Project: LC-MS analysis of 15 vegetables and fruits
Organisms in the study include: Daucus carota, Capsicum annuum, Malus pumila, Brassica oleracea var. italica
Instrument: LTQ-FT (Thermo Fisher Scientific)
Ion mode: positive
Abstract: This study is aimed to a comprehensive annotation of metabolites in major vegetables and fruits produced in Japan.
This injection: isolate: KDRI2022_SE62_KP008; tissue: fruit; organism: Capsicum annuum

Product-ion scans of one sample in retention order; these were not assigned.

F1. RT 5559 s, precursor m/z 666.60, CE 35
286.93 451
287.54 150
288.21 81
309.23 140
327.08 148
355.49 120
387.06 101
499.48 78
535.13 493
551.39 75
575.85 75
583.74 152
591.60 83
607.28 261
609.40 162
611.43 221
619.29 94
621.54 101
631.34 174
640.54 75
649.48 999
650.57 89

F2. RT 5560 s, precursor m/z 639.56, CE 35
205.03 65
227.25 62
261.29 53
369.29 130
371.21 110
386.82 204
387.49 134
389.28 597
406.71 292
419.24 72
461.39 58
495.16 54
521.31 63
553.37 75
594.26 111
595.25 81
598.16 78
603.41 134
607.25 74
611.54 300
621.43 999
622.32 236

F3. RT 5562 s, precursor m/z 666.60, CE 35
197.93 109
249.02 132
269.05 142
284.95 194
287.19 902
308.17 131
336.15 111
370.07 144
387.10 999
398.52 115
406.37 322
409.61 238
535.16 292
554.21 129
576.59 116
608.30 122
610.30 600
631.22 256
634.75 344
648.01 501
648.63 633
649.92 141

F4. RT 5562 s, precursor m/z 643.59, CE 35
270.79 49
331.12 54
335.40 999
336.37 343
371.98 71
373.21 53
375.60 82
385.62 64
418.48 57
425.20 41
437.09 46
455.53 53
523.00 52
555.64 60
569.60 43
581.26 46
585.42 135
597.90 51
615.80 79
625.09 389
625.93 109
643.52 66

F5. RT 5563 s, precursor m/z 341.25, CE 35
107.00 31
109.03 17
121.00 39
134.98 39
143.00 45
149.08 25
158.97 33
163.07 15
168.95 26
172.97 63
183.01 15
187.03 23
211.02 25
223.10 16
228.98 21
245.21 34
247.22 53
295.15 29
299.25 23
305.24 41
313.22 35
323.30 999

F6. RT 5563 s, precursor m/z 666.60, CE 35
270.01 95
285.05 161
287.10 999
303.27 163
311.27 274
325.33 115
364.15 101
387.24 155
406.90 142
417.30 207
423.15 105
428.95 286
445.00 151
486.64 131
535.14 847
579.35 100
580.82 270
592.85 106
621.21 195
631.01 93
638.52 136
649.42 716

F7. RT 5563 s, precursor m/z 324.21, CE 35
212.08 40
268.12 999
306.23 12

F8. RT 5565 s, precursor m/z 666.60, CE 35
286.90 782
329.51 304
340.63 237
347.62 298
376.34 413
387.31 705
506.28 240
535.16 999
553.34 185
554.31 547
558.49 198
576.77 733
594.39 216
606.04 325
607.63 243
609.63 453
610.66 386
631.27 395
633.51 297
646.16 233
648.46 871
649.32 440

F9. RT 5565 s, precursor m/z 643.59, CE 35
292.87 68
308.45 132
335.37 999
336.64 416
412.30 109
437.07 157
459.20 74
467.26 72
513.36 94
524.16 62
527.43 135
532.40 73
543.42 103
555.49 94
567.98 160
569.46 230
599.68 84
602.68 74
607.60 125
609.29 72
610.42 117
625.69 350

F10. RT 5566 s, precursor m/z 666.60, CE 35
233.46 121
241.27 124
286.99 949
288.19 193
299.15 176
387.13 192
388.31 179
393.33 162
425.24 204
429.02 253
435.55 222
445.03 123
535.17 999
554.36 183
563.29 205
573.54 175
580.61 199
607.40 124
609.42 136
621.76 190
649.42 994
650.45 118

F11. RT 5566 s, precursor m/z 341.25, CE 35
107.00 22
108.97 29
120.99 43
123.09 18
130.87 17
134.94 30
142.92 31
156.91 22
159.03 28
168.97 26
173.02 72
182.92 20
187.02 19
210.97 21
245.17 22
247.21 60
287.23 17
295.10 27
299.22 26
305.31 41
313.15 19
323.24 999

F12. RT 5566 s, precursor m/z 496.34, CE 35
184.04 339
235.19 13
280.00 12
310.38 11
331.02 13
382.53 12
424.67 16
436.27 10
440.24 110
445.41 18
451.79 10
454.87 28
460.24 11
472.43 12
478.46 999
479.31 12

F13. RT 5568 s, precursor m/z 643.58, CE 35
269.36 91
305.41 132
314.11 127
329.48 130
335.35 999
336.36 901
372.04 181
375.49 232
412.36 102
425.30 137
541.18 88
555.14 139
565.21 129
569.72 229
571.10 186
589.56 133
591.61 102
599.34 87
615.06 88
625.03 309
625.71 409
626.62 126

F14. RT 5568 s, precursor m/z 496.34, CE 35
184.07 295
438.46 14
440.33 32
452.36 12
454.52 16
464.64 11
478.36 999

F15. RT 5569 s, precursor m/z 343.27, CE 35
108.97 66
110.95 31
123.04 50
135.06 19
137.09 40
151.12 21
175.07 74
176.86 15
247.18 29
249.27 53
268.95 16
273.09 19
287.11 25
297.23 42
300.59 27
301.26 63
307.07 49
313.40 16
324.67 63
325.29 999
326.31 19
327.02 21

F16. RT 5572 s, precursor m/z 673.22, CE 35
221.23 200
252.81 152
347.09 211
416.27 296
427.50 168
517.44 152
524.16 160
539.60 194
555.34 163
567.43 207
581.34 134
592.52 213
603.45 152
612.25 435
614.67 162
624.37 142
636.84 140
640.51 259
641.37 193
654.29 999
655.29 756
656.21 226

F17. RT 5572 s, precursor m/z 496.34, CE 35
184.02 477
202.98 10
227.20 10
243.51 19
284.30 11
305.22 10
376.84 10
384.08 16
432.11 11
436.17 24
439.17 11
440.31 45
447.26 20
448.21 11
449.18 13
454.69 27
478.34 999
479.16 21

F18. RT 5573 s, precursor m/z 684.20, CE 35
211.19 39
221.07 92
266.97 68
281.16 52
325.01 48
340.97 645
354.99 255
358.69 84
371.01 60
373.21 36
379.54 47
415.10 50
415.90 31
429.06 999
445.01 115
519.26 31
609.19 29
625.32 30
637.46 46
642.89 34
665.72 147
666.63 114

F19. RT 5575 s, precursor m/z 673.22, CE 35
240.94 112
305.12 111
325.20 213
341.27 110
355.54 113
373.39 171
401.41 173
409.49 222
410.40 111
418.30 250
485.67 139
523.37 151
534.25 169
557.49 134
613.69 191
615.02 170
619.63 126
636.63 501
641.54 192
654.57 999
655.38 906
656.19 210

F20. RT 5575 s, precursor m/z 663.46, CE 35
353.16 15
491.25 10
495.23 69
551.24 500
603.55 11
607.25 999
617.58 14
645.17 22

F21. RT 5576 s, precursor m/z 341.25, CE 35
109.04 55
110.96 29
123.04 37
135.10 18
137.10 13
138.94 15
175.01 22
179.01 14
184.92 16
198.99 23
211.06 15
239.46 25
247.20 34
249.21 53
260.91 13
281.07 13
283.25 13
297.32 20
301.29 42
307.32 85
325.23 999
326.56 28

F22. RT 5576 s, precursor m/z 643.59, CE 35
260.06 208
315.20 149
335.38 448
336.50 999
337.36 401
411.42 208
430.91 167
459.42 170
479.07 140
523.17 205
539.47 170
564.44 143
568.90 247
585.26 204
595.49 324
598.15 161
601.38 174
603.29 198
608.77 152
613.19 204
626.55 747
627.48 134

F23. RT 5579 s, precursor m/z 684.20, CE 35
220.98 43
251.14 36
281.04 39
325.10 80
341.06 568
354.99 251
358.70 70
415.41 25
428.98 999
444.85 32
489.08 28
565.15 24
589.46 21
619.80 21
622.60 26
625.33 92
648.09 32
651.31 25
665.25 46
666.08 53
666.99 54
668.28 21

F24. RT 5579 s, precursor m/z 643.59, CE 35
214.03 217
236.94 340
238.13 301
301.23 226
325.54 220
335.50 524
336.34 659
337.40 503
439.26 412
459.01 301
541.24 356
545.37 254
551.66 251
561.34 348
570.35 418
577.37 222
578.54 401
598.00 301
598.98 737
608.12 418
612.74 359
626.82 999

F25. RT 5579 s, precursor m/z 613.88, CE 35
217.10 204
305.34 276
307.24 983
309.48 224
323.41 222
324.18 205
325.41 176
331.44 280
341.13 158
358.11 222
409.50 258
483.21 170
553.55 499
554.81 159
555.57 471
561.04 197
567.67 202
577.73 371
578.67 241
583.40 277
595.34 999
596.64 402

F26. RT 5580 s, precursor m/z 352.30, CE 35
128.99 25
194.42 15
267.07 14
294.12 19
295.15 121
296.28 11
308.29 11
313.24 999
331.06 488
336.21 263
337.25 53

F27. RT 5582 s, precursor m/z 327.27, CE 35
96.94 19
123.11 18
128.94 24
129.97 24
137.00 18
141.05 17
142.93 29
143.98 18
156.06 15
184.08 12
200.09 16
213.15 14
214.09 51
227.07 12
228.10 31
240.01 14
249.34 25
250.19 50
282.21 56
292.26 31
300.20 19
310.18 999

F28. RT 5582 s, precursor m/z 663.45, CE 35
495.37 74
551.34 494
605.54 12
607.24 999
645.41 35
654.00 18

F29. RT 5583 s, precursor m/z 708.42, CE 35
246.99 40
257.22 34
319.43 49
331.37 90
333.21 27
348.92 46
411.40 33
427.15 505
506.99 30
514.30 39
521.57 34
591.91 26
607.42 39
625.44 27
662.14 36
663.35 999
672.94 60
674.61 30
677.34 51
690.54 90
691.41 56
708.62 65

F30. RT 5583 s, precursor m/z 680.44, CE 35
216.05 54
229.36 39
309.22 64
333.29 50
367.23 48
380.96 45
399.29 999
466.29 54
529.16 43
553.10 43
572.94 50
607.86 43
617.10 40
618.40 45
623.63 84
627.53 48
633.47 146
635.13 61
645.18 166
649.69 41
661.52 133
662.27 92

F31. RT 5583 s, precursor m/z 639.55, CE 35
187.08 63
311.32 65
317.17 94
346.02 61
369.20 250
371.21 153
387.22 206
389.15 709
399.44 63
406.88 486
435.12 69
549.99 72
553.50 82
565.03 81
586.06 58
590.51 91
596.18 69
607.29 110
609.48 77
611.67 277
621.43 999
622.31 149

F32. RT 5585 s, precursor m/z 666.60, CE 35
217.14 323
253.39 310
287.02 412
311.36 166
449.07 201
464.31 193
490.91 348
503.67 161
535.16 840
554.28 414
595.80 271
597.38 152
609.62 559
610.24 492
620.35 211
621.29 131
626.28 177
630.28 360
630.89 173
635.32 320
648.29 999
649.28 356

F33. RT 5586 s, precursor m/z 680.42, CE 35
238.60 26
247.21 33
269.08 32
309.38 68
327.18 24
335.23 25
345.30 42
347.25 42
371.15 40
399.19 999
417.41 32
420.73 38
509.13 34
606.16 28
620.59 42
633.75 48
635.29 54
637.70 29
645.26 44
661.75 93
662.60 41
663.29 67

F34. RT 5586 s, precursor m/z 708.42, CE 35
241.26 25
303.24 32
319.18 42
331.29 177
348.95 85
353.32 25
408.72 42
427.17 826
462.43 27
514.21 24
533.35 44
603.55 32
607.28 235
633.45 27
662.68 111
663.45 999
671.92 51
672.94 139
677.39 103
678.57 33
690.41 78
691.22 67

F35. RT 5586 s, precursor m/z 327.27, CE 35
94.93 21
96.96 21
110.93 15
124.95 15
128.79 24
129.85 33
142.86 38
156.00 19
157.06 21
183.10 15
212.46 15
213.09 24
214.16 43
226.88 41
228.04 43
249.21 23
250.19 46
282.25 53
292.37 36
296.84 18
300.01 16
310.17 999

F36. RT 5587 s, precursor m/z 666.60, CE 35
287.06 999
361.37 262
389.26 128
403.10 216
434.94 236
449.03 215
461.57 124
462.18 139
463.12 133
487.22 142
508.53 121
519.17 131
535.18 498
536.25 162
537.24 118
539.22 262
574.05 224
579.48 132
608.47 169
611.25 135
649.39 804
650.16 185

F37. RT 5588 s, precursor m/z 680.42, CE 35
219.11 25
229.12 27
235.21 24
237.18 47
309.35 58
345.10 30
381.04 26
399.24 999
406.06 22
447.30 20
518.39 34
520.21 33
521.26 21
579.89 29
588.94 29
591.72 20
622.23 24
634.34 21
635.15 35
644.91 70
661.48 52
662.36 83

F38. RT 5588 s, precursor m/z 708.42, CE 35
240.25 32
247.15 42
248.99 37
331.12 64
331.76 54
349.38 73
351.35 29
409.12 114
427.13 670
551.12 26
564.47 31
607.30 88
621.15 60
647.63 32
648.36 41
661.98 34
663.37 999
672.83 132
677.19 27
689.67 67
690.34 76
691.77 27

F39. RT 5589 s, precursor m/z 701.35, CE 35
235.23 97
311.06 93
327.11 162
430.04 100
434.26 139
474.06 172
493.39 238
522.94 143
533.36 120
560.48 93
577.38 91
581.48 141
595.14 108
596.22 95
613.54 134
628.17 104
665.32 266
667.32 95
669.30 999
682.34 134
683.18 389
701.58 223

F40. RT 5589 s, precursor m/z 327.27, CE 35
96.67 27
110.97 31
123.99 18
128.92 43
143.08 27
155.01 17
170.07 18
171.07 18
184.10 16
211.94 16
213.16 27
214.16 41
227.05 20
228.08 64
249.27 26
250.19 60
254.17 16
282.28 71
292.31 50
297.26 19
300.29 21
310.25 999

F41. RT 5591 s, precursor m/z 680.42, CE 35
233.15 11
237.08 49
247.17 16
290.81 14
309.41 52
345.31 53
363.38 34
371.13 11
399.19 999
411.53 13
523.39 11
590.88 13
631.06 16
644.89 48
661.68 51
662.85 40

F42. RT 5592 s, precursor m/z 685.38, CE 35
287.12 31
325.10 14
341.00 34
342.06 66
355.14 14
356.12 24
421.35 999
429.13 92
430.02 150
439.27 61
625.23 24
626.26 16
642.41 13
666.49 18
667.19 13
668.50 11

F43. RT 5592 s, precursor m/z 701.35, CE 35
303.21 185
311.39 252
334.61 277
335.35 172
399.56 165
421.08 212
459.30 234
465.30 486
467.12 180
474.50 252
589.60 167
615.91 173
655.46 279
657.11 185
666.40 180
669.34 868
672.93 317
679.38 172
682.36 702
683.43 999
684.30 167
701.46 412

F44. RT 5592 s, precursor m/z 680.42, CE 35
237.01 47
247.25 29
255.43 27
277.49 26
287.00 30
310.20 35
345.22 61
387.29 51
399.17 350
400.11 999
424.07 47
433.30 42
437.29 29
439.01 34
447.00 29
453.13 52
491.19 27
522.45 32
557.37 26
620.37 27
645.70 58
663.43 237

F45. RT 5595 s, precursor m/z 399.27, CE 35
120.91 60
126.82 378
135.12 68
136.98 46
144.86 528
149.02 61
170.95 35
177.16 34
217.20 127
219.23 313
235.18 103
237.22 874
247.19 35
255.16 233
299.32 80
305.28 40
317.30 126
327.31 108
333.30 448
345.31 999
363.25 435
381.23 544

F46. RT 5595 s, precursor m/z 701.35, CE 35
263.19 225
326.93 284
333.25 318
381.30 187
389.41 180
399.26 187
409.12 222
419.44 256
459.29 202
466.62 192
519.47 212
562.76 184
575.39 243
597.33 198
626.28 528
627.29 242
641.54 394
655.57 338
669.27 483
682.64 685
683.66 999
685.25 248

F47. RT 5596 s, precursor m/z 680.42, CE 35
238.18 27
247.08 78
310.56 37
334.47 37
346.26 101
382.45 45
399.27 697
400.25 999
491.91 88
515.51 53
585.43 37
587.24 41
591.60 70
606.47 46
607.48 63
609.33 51
635.57 65
645.85 151
649.03 41
662.36 58
663.70 221
664.77 33

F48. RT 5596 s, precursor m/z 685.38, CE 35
287.20 30
341.03 34
342.05 33
356.16 12
421.33 999
429.04 51
430.00 84
439.37 77
625.49 27
643.00 11
667.37 13

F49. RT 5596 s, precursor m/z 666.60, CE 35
280.90 194
287.02 773
326.27 252
337.25 554
367.17 290
403.12 215
435.33 288
481.01 238
496.01 229
535.08 861
552.48 452
578.33 391
599.06 233
600.22 218
610.46 999
617.44 210
620.47 438
631.44 203
635.20 294
637.13 286
648.42 760
666.67 210

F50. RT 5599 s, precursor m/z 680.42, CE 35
218.91 29
237.14 45
255.29 29
262.65 33
311.05 40
364.46 59
369.14 28
373.25 31
382.18 89
384.24 37
399.19 426
400.24 999
490.99 38
551.54 36
607.33 42
612.68 43
621.69 44
634.46 33
645.79 93
647.26 38
662.62 99
663.38 90

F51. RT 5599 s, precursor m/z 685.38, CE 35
287.09 29
340.95 28
342.05 22
421.28 999
422.27 10
429.01 51
430.11 79
439.36 60
666.50 12
667.41 14

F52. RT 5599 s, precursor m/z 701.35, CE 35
291.31 238
303.13 197
320.41 215
361.29 442
371.03 228
426.13 258
436.50 187
437.24 928
437.96 212
550.97 228
555.27 192
587.15 251
610.61 187
627.23 234
637.31 298
638.15 204
641.65 447
642.44 359
657.14 178
683.48 267
684.44 999
685.26 211

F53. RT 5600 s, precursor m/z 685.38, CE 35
287.08 33
341.02 22
343.11 38
357.12 15
421.31 999
422.29 332
429.16 37
430.29 29
431.12 65
439.35 68
440.39 18
626.32 43

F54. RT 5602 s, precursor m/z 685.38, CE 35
287.03 40
341.01 19
342.10 18
343.05 26
355.14 12
357.10 22
421.24 999
422.28 340
428.98 46
430.28 44
431.13 55
439.39 44
440.31 17
475.30 11
594.24 18
626.24 35

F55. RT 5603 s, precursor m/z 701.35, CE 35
227.14 136
309.28 241
353.36 230
371.00 212
400.41 151
433.10 310
434.46 302
437.08 475
445.54 157
447.04 137
451.97 265
488.02 167
599.32 180
610.40 347
639.00 161
641.82 340
655.32 358
658.26 171
679.46 292
684.06 999
685.02 843
701.59 339

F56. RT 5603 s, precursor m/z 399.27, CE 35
126.99 189
127.92 131
144.96 272
145.80 110
150.51 87
219.36 157
220.15 189
235.29 67
236.35 111
237.26 206
238.23 611
256.11 202
262.27 68
300.24 65
316.24 55
318.31 155
328.43 136
334.32 276
346.33 999
364.33 294
369.30 65
382.29 654

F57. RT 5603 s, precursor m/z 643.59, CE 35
252.12 66
308.45 118
335.37 999
336.33 150
351.23 84
361.70 51
366.77 59
413.29 53
427.19 76
471.21 54
517.52 67
569.37 76
579.00 69
581.59 51
582.33 70
587.37 71
600.77 51
601.87 51
611.26 110
625.45 536
626.21 57
626.83 55

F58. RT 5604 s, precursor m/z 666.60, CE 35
221.35 113
281.28 125
287.07 999
315.65 100
327.54 89
337.36 216
338.21 157
381.05 108
388.98 90
391.40 137
397.14 147
416.99 104
490.72 157
535.14 810
553.75 120
555.41 185
563.52 152
569.21 127
591.41 162
618.21 234
649.34 933
650.58 164

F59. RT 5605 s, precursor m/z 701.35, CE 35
286.82 164
311.20 242
366.03 237
367.45 256
377.23 234
403.26 228
420.54 221
431.16 396
437.27 665
447.77 156
463.19 353
476.19 205
574.54 187
585.56 279
613.99 334
641.72 344
642.53 413
644.16 329
666.51 323
683.80 999
684.53 555
701.66 331

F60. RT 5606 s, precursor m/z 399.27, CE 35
126.92 343
127.95 151
144.90 456
146.01 180
199.13 91
218.33 132
219.21 107
220.19 267
235.74 148
237.11 269
238.27 719
255.35 103
311.38 95
318.24 198
328.31 227
334.36 646
338.46 90
341.36 105
346.18 999
354.49 115
364.35 255
382.35 958

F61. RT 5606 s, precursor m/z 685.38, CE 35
287.18 38
341.01 43
342.01 13
343.07 49
355.40 15
358.65 12
421.25 999
422.22 463
428.93 57
430.31 41
431.05 103
439.34 51
440.33 21
594.27 21
626.17 53
668.45 19

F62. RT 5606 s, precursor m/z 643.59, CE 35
287.26 51
318.99 67
335.34 999
336.44 265
337.29 35
365.64 37
372.00 40
393.17 37
397.17 40
405.47 39
434.29 36
445.29 39
455.20 63
459.46 66
471.66 34
473.08 51
515.33 37
537.02 37
599.26 37
625.55 260
634.07 50
643.74 41

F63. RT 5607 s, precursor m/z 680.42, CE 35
201.08 116
225.07 101
228.00 119
351.02 205
383.45 87
399.03 181
400.04 773
401.18 999
429.11 145
441.65 138
481.51 159
521.30 151
534.46 103
560.74 130
579.46 169
594.29 164
618.48 91
625.52 237
651.22 129
663.36 275
664.17 444
664.91 315
